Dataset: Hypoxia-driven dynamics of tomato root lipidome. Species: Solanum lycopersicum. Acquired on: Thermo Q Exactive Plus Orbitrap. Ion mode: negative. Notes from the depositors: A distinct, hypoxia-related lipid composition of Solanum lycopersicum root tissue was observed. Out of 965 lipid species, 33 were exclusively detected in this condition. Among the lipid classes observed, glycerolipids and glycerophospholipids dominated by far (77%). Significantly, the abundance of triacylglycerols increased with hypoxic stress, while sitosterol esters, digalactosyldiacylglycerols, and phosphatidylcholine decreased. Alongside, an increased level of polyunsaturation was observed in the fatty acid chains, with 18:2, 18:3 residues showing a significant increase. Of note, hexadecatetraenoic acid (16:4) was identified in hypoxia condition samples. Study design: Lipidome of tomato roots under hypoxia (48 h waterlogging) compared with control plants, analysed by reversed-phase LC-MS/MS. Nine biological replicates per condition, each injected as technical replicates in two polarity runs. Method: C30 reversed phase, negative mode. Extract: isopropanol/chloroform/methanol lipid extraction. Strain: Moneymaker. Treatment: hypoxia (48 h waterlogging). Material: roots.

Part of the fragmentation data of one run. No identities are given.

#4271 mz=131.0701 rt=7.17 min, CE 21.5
58.0844  4; 74.9799  4; 85.0644  11; 87.0437  24; 98.9378  7; 99.9244  39; 113.0231  7; 113.9249  100; 129.0541  5; 131.0701  18

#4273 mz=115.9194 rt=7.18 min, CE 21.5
99.9243  11; 115.9194  100

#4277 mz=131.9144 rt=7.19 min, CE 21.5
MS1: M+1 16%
99.9242  10; 100.9318  6; 115.9193  100

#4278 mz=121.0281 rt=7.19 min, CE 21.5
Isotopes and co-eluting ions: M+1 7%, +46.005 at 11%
92.8911  2; 94.0281  2; 101.0724  2; 121.0282  100

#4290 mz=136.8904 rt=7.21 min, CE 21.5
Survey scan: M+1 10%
63.0415  2; 69.8791  13; 79.8878  2; 93.0332  7; 136.8905  100

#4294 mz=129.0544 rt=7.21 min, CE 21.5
84.9837  39; 85.0279  65; 90.9612  24; 99.9243  100; 129.0539  40

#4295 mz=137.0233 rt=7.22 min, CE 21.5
93.0332  100; 108.0202  17; 137.0234  71

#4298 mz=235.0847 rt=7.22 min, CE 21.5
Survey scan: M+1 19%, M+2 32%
56.9142  24; 90.9319  72; 103.9187  57; 145.0156  100; 146.9589  51; 199.8499  26; 220.8745  24

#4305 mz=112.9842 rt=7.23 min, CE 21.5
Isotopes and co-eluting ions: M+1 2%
68.9942  100; 112.9842  10

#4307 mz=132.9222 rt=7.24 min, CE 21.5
100.9322  9; 115.9193  100; 116.9196  4; 132.9221  18

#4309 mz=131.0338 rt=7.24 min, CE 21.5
85.0283  4; 85.0644  13; 87.0435  23; 99.9244  38; 113.9249  100; 131.0337  14

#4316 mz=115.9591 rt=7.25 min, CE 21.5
99.9243  100

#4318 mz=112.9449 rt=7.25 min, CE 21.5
68.9942  100

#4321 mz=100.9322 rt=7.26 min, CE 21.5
83.9293  1; 100.9322  100

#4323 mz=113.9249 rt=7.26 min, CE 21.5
65.0004  1; 68.9942  23; 69.9975  17; 70.8772  3; 70.8815  3; 77.0012  1; 97.9298  14; 113.9249  100

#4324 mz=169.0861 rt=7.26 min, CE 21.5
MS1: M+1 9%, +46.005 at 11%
71.0486  9; 80.0444  3; 97.0645  6; 125.0595  9; 125.0958  100; 144.1457  3; 169.0862  36

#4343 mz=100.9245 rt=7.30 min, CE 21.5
70.9001  4; 83.9293  2; 100.9246  100

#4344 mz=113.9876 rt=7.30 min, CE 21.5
68.9942  100; 69.9976  84; 71.9514  3; 97.9298  46; 113.9874  19

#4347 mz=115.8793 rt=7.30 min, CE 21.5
70.0979  21; 99.9243  100; 115.8777  5

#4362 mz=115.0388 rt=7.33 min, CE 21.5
68.9942  8; 70.0580  5; 70.0624  5; 97.9300  10; 99.9243  100

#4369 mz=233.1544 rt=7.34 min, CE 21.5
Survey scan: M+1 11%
83.0487  2; 188.9417  1; 233.1541  100

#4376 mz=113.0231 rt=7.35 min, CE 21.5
68.9942  100

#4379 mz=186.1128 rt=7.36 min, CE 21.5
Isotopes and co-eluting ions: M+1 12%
68.9658  3; 79.0912  4; 99.9243  4; 111.0919  3; 125.0959  61; 141.9037  5; 142.8974  8; 158.8920  14; 186.1128  100

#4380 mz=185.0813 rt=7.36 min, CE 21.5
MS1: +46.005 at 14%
59.0119  7; 82.0982  8; 96.0999  8; 99.9242  16; 123.0802  13; 125.0956  21; 140.8985  75; 141.0909  100; 156.8937  67; 174.0893  9; 185.0811  70

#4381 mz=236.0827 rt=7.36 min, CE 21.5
57.9123  8; 87.9237  12; 91.9298  24; 98.9880  10; 103.9185  41; 107.9248  14; 127.9066  9; 135.9923  9; 145.9294  14; 174.0082  27; 176.0242  77; 178.0399  100; 190.9279  11; 236.0842  17

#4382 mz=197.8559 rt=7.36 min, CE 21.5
71.1843  11; 71.1888  8; 71.1921  6; 72.1743  4; 88.5326  3; 96.6391  3; 100.6747  4; 111.5467  3; 134.7140  4; 153.0287  3; 181.8569  4; 197.8558  100

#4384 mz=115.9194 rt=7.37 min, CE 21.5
99.9243  11; 115.9193  100

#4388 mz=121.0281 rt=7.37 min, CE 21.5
79.0247  2; 94.0285  3; 121.0281  100

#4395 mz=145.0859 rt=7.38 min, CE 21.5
99.9243  7; 100.9322  73; 101.0594  3; 101.9323  9; 115.9194  100; 116.9195  12; 116.9272  4; 145.0858  2

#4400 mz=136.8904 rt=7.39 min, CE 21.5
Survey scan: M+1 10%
77.0914  1; 93.0331  10; 103.9553  2; 108.0202  2; 136.8905  100

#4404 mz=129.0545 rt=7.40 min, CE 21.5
56.0622  11; 65.0430  10; 69.8784  100; 84.9836  12; 85.0279  25; 99.9245  41; 101.0230  9; 129.0546  17

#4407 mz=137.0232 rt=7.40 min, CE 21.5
93.0332  100; 102.1419  15; 137.0234  72

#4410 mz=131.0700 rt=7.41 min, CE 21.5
61.0790  4; 65.0199  4; 71.0747  16; 85.0647  4; 87.0437  26; 99.9244  52; 107.0831  6; 113.9249  100; 131.0700  19

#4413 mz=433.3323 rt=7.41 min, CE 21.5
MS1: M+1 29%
116.9190  52; 152.9951  100; 326.3146  47; 400.3596  50; 416.7812  54

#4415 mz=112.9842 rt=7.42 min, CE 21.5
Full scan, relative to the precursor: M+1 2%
68.9942  100; 112.9842  10

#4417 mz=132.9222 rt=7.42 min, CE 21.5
100.9321  9; 115.9193  100; 116.9198  5; 132.9221  20

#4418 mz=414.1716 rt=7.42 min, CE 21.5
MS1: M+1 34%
75.9507  3; 99.9242  65; 100.9323  14; 110.9464  4; 115.9193  28; 134.0681  3; 144.9224  41; 145.1473  3; 148.9188  4; 151.1767  3; 369.1742  100

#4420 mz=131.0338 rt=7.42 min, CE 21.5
72.9259  4; 85.0644  13; 85.0789  4; 87.0437  27; 98.9377  6; 99.9244  40; 113.9249  100; 131.0340  7

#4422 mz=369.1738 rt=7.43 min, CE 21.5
82.0404  1; 106.9075  1; 116.9270  5; 146.0574  1; 204.1748  1; 224.1452  1; 233.1648  3; 295.1827  4; 325.1849  1; 351.9571  1; 369.1738  100

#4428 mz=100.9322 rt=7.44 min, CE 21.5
99.9243  29; 100.9246  26; 100.9321  100; 100.9664  1
